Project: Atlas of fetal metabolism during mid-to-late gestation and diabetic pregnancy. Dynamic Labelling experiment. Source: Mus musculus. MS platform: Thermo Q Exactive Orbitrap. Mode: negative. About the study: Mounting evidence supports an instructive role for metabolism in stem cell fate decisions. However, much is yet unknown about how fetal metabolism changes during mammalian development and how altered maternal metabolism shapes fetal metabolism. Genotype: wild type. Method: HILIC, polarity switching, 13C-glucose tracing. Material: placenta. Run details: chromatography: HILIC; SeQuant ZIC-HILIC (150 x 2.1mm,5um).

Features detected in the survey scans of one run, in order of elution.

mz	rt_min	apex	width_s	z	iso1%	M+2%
789.4007	0.26	1.3e4	40	-	-	-
95.0236	0.37	1.0e4	16	-	-	-
532.9376	0.37	1.0e4	33	-	-	-
262.1440	0.37	9.9e3	73	-	-	-
167.0522	0.43	2.6e4	13	-	-	-
224.0918	0.43	7.9e3	69	-	-	-
162.9652	0.48	1.4e4	27	-	-	-
109.9845	0.48	9.6e3	27	-	-	-
780.2943	0.54	8.2e3	23	-	-	-
107.0430	0.59	1.3e4	66	-	-	-
113.0229	0.59	8.6e3	63	-	-	-
248.9723	0.70	9.3e3	67	-	-	-
540.8176	0.70	8.6e3	63	-	-	-
126.0546	0.70	8.3e3	36	-	-	-
125.8987	0.76	1.2e4	53	-	-	-
122.9709	0.76	1.1e4	43	-	-	-
767.7323	0.76	1.1e4	43	-	-	-
163.0386	0.76	9.0e3	53	-	-	-
100.9877	0.76	8.1e3	23	-	-	-
747.7379	0.82	1.5e4	53	-	-	-
906.6841	0.82	1.1e4	37	-	-	-
223.1076	0.82	9.3e3	50	-	-	-
166.0454	0.87	2.4e4	66	-	-	-
167.0524	0.87	2.3e4	37	-	-	-
800.7201	0.87	1.2e4	63	-	-	-
145.0855	0.87	7.8e3	30	-	-	-
297.8869	0.92	1.3e4	46	-	-	-
210.1124	0.92	8.7e3	50	-	-	-
279.2320	0.92	8.7e3	46	-	-	-
588.7922	0.92	8.6e3	43	-	-	-
498.8172	0.98	3.6e4	53	-	-	-
354.8578	0.98	3.4e4	53	-	-	-
136.8901	0.98	1.8e4	50	-	-	-
120.9473	0.98	1.2e4	33	-	-	-
191.9223	0.98	1.2e4	40	-	-	-
820.7161	0.98	9.4e3	50	-	-	-
99.9557	0.98	9.4e3	30	-	-	-
266.1504	0.98	8.8e3	43	-	-	-
225.0758	0.98	7.3e3	33	-	-	-
234.1570	0.98	6.9e3	33	-	-	-
